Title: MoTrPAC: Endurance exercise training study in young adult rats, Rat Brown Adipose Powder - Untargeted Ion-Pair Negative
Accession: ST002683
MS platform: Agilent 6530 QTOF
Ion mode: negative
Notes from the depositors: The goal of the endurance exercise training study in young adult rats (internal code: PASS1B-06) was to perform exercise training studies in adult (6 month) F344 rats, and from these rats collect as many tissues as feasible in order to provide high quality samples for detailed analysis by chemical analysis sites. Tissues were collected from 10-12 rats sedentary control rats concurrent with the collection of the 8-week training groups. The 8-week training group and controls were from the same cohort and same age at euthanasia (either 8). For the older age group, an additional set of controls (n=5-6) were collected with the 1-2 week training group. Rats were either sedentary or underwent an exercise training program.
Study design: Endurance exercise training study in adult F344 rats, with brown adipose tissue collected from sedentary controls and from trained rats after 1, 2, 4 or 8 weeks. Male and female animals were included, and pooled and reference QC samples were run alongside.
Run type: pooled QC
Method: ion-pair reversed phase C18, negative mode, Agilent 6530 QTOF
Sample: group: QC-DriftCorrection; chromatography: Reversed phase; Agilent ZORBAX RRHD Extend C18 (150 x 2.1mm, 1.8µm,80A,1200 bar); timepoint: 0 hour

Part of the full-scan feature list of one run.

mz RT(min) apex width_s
339.007 7.53 5.4e3 8
437.004 7.53 4.1e3 9
442.976 7.53 3.9e3 10
342.997 7.53 3.7e3 7
413.084 7.53 3.1e3 8
311.015 7.55 7.5e3 10
244.999 7.55 3.6e3 13
408.997 7.55 3.2e3 13
236.948 7.55 2.5e3 9
333.006 7.55 2.5e3 5
328.940 7.55 2.2e3 5
320.093 7.57 4.4e3 6
432.113 7.57 3.2e3 8
435.085 7.57 3.0e3 7
342.076 7.57 2.5e3 5
368.937 7.57 2.2e3 5
313.990 7.58 6.1e3 11
415.003 7.58 3.8e3 15
173.014 7.60 2.9e3 25
340.119 7.60 2.8e3 6
277.124 7.60 2.4e3 4
490.992 7.62 3.7e3 16
131.945 7.62 3.4e3 17
572.988 7.62 3.4e3 16
392.966 7.62 3.4e3 35
465.988 7.62 2.9e3 19
132.925 7.63 9.5e3 27
143.992 7.63 8.9e3 16
219.979 7.63 7.3e3 18
374.993 7.63 7.0e3 14
456.995 7.63 4.4e3 16
454.174 7.63 4.2e3 12
300.010 7.63 2.9e3 13
511.019 7.63 2.8e3 13
464.991 7.63 2.6e3 12
527.008 7.63 2.2e3 5
469.029 7.65 4.1e3 15
378.188 7.65 3.6e3 13
258.992 7.65 3.0e3 14
363.006 7.65 2.6e3 6
